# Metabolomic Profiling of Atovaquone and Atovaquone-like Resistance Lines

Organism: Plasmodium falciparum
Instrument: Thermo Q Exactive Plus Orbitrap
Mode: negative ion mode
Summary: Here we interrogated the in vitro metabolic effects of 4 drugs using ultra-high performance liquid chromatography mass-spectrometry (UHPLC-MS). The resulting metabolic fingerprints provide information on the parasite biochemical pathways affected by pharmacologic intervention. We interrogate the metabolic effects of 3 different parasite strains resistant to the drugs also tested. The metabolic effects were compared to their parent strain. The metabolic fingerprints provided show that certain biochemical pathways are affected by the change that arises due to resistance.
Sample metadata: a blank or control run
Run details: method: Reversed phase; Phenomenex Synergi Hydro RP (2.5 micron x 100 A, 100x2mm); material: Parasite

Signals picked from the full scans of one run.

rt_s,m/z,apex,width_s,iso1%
1244,554.527,8.8e4,9,34
1244,263.213,6.0e4,8,-
1245,445.329,8.4e4,12,-
1245,794.952,4.0e5,6,16
1245,296.223,2.3e5,7,18
1245,342.265,1.4e5,8,24
1245,324.255,1.4e5,7,21
1245,405.290,1.1e5,11,23
1245,422.384,8.0e4,16,-
1247,250.145,3.9e5,5,15
1247,413.303,3.6e5,8,25
1247,337.237,2.1e5,8,18
1247,834.530,1.3e5,73,-
1247,416.358,1.3e5,10,-
1247,361.258,1.2e5,11,17
1247,316.254,1.0e5,10,-
1247,323.190,7.8e4,5,-
1247,380.281,6.1e4,15,-
1247,496.413,6.1e4,7,-
1248,317.251,4.1e5,10,16
1248,483.381,2.1e5,7,28
1248,568.506,2.0e5,20,34
1248,550.459,6.5e4,8,31
1248,512.407,5.8e4,12,34
1248,403.280,7.4e4,7,25
1248,561.462,5.9e4,5,-
1249,365.243,3.7e5,7,19
1249,539.480,1.2e5,5,33
1249,510.392,1.1e5,7,31
1249,379.228,8.9e4,6,-
1249,349.249,7.2e4,6,-
1249,400.307,3.0e5,7,26
1249,344.260,2.2e5,6,-
1249,319.216,9.6e4,6,-
1249,589.468,8.2e4,4,-
1249,387.272,7.3e4,6,-
1250,442.366,8.6e4,7,29
1251,429.370,2.0e5,7,26
1251,313.239,6.8e4,7,-
1251,512.444,2.9e5,22,31
